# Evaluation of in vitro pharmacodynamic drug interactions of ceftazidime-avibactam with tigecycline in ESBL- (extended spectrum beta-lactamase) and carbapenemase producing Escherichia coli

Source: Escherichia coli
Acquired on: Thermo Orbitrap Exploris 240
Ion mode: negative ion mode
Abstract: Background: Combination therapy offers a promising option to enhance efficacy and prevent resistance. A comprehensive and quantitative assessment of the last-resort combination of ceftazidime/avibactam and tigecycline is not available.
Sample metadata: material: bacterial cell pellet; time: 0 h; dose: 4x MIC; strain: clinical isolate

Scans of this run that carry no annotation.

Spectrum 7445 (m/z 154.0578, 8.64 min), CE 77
- 40.0849/11
- 45.4326/11
- 47.9996/100
- 55.3375/11
- 75.7672/14
- 89.8966/12
- 93.4253/13
- 98.7678/11

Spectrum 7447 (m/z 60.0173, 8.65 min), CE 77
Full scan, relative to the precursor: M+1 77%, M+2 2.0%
- 60.0173/100

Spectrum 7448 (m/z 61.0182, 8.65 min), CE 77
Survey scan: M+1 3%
- 61.0182/100

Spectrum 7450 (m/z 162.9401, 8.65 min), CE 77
- 45.4189/10
- 48.9205/12
- 54.9861/11
- 61.9885/100
- 63.5314/11
- 65.7709/12
- 70.2504/11
- 89.3961/11

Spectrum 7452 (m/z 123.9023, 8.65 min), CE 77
- 40.2882/8
- 41.1167/8
- 45.2169/9
- 47.6996/8
- 58.5978/9
- 63.8408/8
- 80.5164/7
- 98.7084/9
- 102.1750/8
- 106.1923/10
- 123.9022/100

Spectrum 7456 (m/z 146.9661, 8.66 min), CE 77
- 45.9935/4
- 61.9885/100

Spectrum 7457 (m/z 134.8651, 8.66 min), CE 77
- 92.0254/3
- 134.8655/100

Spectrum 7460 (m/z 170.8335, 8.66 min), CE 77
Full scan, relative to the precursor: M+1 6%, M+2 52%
- 77.8939/44
- 140.9746/37
- 143.1386/40
- 170.8341/100

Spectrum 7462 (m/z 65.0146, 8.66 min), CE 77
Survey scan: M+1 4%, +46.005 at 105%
- 63.5447/8
- 65.0146/100

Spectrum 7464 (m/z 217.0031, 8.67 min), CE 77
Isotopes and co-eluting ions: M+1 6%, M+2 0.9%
- 59.0139/100
- 174.9925/37
- 217.0029/15

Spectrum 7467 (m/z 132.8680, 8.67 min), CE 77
- 46.9266/3
- 75.0418/3
- 78.0734/3
- 83.9266/3
- 132.8681/100

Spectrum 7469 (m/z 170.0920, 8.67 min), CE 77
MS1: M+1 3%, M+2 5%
- 57.0209/29
- 72.0094/64
- 153.0658/100
- 170.0925/99

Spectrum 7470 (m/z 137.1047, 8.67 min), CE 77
- 59.3855/6
- 60.4286/5
- 137.1046/100

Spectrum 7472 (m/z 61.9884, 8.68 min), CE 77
- 45.9935/7
- 61.9885/100

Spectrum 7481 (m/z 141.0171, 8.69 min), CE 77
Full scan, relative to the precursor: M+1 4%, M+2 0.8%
- 59.0139/100

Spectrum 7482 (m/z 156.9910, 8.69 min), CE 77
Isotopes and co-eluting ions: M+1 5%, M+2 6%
- 59.0139/100

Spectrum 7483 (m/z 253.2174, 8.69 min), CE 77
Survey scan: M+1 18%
- 70.6478/6
- 253.2174/100

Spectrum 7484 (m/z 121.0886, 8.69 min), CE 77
- 121.0303/21
- 121.0885/100

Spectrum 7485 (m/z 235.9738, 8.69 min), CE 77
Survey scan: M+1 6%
- 55.6104/10
- 59.0139/100
- 174.7512/11

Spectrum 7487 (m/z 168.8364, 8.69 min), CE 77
- 48.3214/34
- 52.6032/37
- 66.5952/43
- 93.3704/37
- 125.5888/33
- 168.8370/100

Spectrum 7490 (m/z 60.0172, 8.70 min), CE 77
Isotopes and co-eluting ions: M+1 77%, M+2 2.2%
- 60.0173/100

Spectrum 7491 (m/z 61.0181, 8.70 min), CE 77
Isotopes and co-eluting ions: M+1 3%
- 61.0181/100

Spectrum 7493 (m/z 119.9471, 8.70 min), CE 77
- 40.3606/7
- 52.5524/7
- 61.9884/100
- 95.1985/9
- 101.7707/8

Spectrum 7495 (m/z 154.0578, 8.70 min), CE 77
- 43.9005/15
- 45.9713/13
- 47.9996/100
- 95.1169/13
- 95.1256/13

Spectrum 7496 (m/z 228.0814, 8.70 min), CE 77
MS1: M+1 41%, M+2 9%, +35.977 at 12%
- 67.4179/100
- 68.9760/88
- 181.5247/86
- 218.9151/92

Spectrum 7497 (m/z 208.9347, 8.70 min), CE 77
- 47.2844/83
- 57.0288/100
- 68.8386/93
- 118.3707/89

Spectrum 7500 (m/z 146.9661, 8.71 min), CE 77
- 45.9936/6
- 61.9885/100

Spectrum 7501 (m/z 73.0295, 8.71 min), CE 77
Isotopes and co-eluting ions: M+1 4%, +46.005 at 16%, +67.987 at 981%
- 73.0296/100

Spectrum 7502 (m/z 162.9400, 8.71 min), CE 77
- 46.1616/13
- 49.5275/14
- 61.9885/100
- 90.7527/14
- 113.6010/14
- 127.0552/15
- 160.2477/14

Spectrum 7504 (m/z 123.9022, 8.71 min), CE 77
- 44.7039/10
- 47.2804/11
- 58.8669/11
- 60.9336/10
- 85.2237/10
- 123.9023/100

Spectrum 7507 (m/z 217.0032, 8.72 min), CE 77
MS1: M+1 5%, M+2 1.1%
- 59.0139/100
- 174.9926/34
- 217.0035/8

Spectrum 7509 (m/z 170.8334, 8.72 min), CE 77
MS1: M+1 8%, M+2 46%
- 145.9487/27
- 170.8336/100

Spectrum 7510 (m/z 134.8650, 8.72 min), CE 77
- 92.0255/3
- 99.9263/4
- 134.8657/100

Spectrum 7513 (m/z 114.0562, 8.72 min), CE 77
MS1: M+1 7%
- 92.6009/11
- 114.0564/100

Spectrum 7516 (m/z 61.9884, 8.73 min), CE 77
- 45.9935/7
- 61.9885/100

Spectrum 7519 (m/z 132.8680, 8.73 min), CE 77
- 83.1249/2
- 86.5070/3
- 94.3284/2
- 132.8680/100

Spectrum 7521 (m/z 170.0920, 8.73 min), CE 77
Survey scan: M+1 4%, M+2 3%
- 44.9747/28
- 72.0093/38
- 153.0658/100
- 170.0922/66

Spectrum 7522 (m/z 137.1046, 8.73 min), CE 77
- 41.3716/5
- 59.7792/4
- 77.1299/5
- 137.1047/100

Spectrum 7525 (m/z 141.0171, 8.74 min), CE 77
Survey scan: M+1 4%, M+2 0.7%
- 59.0139/100

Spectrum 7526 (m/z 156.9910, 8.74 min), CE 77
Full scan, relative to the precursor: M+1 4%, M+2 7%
- 59.0139/100

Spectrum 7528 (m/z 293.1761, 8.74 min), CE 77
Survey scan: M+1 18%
- 82.9671/7
- 220.1475/44
- 221.1552/100
- 236.1047/43

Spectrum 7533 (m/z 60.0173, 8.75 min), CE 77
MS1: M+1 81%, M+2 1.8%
- 60.0173/100

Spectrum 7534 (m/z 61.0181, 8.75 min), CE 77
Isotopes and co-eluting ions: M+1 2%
- 61.0182/100

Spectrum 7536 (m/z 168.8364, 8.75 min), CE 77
- 46.0714/23
- 52.0369/20
- 77.0607/19
- 81.0399/21
- 168.8365/100

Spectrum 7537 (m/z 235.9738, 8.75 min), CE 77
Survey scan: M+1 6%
- 59.0138/100
- 93.8976/11
- 134.8657/11

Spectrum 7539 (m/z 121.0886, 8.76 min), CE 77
- 40.8326/9
- 41.8470/8
- 42.6714/8
- 53.1607/10
- 72.7682/9
- 121.0887/100

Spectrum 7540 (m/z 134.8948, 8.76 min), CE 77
- 92.0252/6
- 99.9262/9
- 103.8627/4
- 134.8948/100

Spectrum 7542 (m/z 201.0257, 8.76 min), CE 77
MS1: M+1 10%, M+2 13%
- 59.0139/100
- 157.0357/6
- 201.0257/9

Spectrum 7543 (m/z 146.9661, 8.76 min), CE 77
- 45.9935/5
- 61.9885/100

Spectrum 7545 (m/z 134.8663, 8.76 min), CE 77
- 44.9794/2
- 92.0255/4
- 99.9260/6
- 134.8657/100

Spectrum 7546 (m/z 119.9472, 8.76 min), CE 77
- 61.9885/100
- 78.9686/7
- 102.9958/7
- 119.9480/9

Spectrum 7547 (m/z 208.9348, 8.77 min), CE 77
- 49.1452/82
- 63.3657/91
- 127.0289/100
- 169.1813/91
- 204.6572/95

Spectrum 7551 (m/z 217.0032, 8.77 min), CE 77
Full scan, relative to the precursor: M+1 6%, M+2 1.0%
- 59.0140/100
- 132.9830/2
- 174.9927/35
- 217.0033/14

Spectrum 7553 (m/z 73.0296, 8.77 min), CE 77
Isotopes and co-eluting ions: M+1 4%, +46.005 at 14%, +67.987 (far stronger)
- 42.7584/5
- 73.0297/100

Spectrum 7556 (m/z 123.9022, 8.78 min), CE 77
- 44.5673/8
- 44.6766/8
- 53.0873/8
- 54.8435/9
- 55.2104/8
- 123.9022/100

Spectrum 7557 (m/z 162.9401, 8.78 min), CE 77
- 54.3302/18
- 61.9886/100
- 104.3702/17

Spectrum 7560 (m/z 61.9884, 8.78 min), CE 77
- 45.9935/7
- 61.9885/100

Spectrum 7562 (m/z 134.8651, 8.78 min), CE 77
- 92.0250/3
- 94.9019/3
- 134.8656/100

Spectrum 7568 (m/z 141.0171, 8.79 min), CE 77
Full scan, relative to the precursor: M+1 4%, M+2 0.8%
- 59.0139/100

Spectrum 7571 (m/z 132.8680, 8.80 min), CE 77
- 49.1954/5
- 63.4120/5
- 106.8572/6
- 132.8681/100
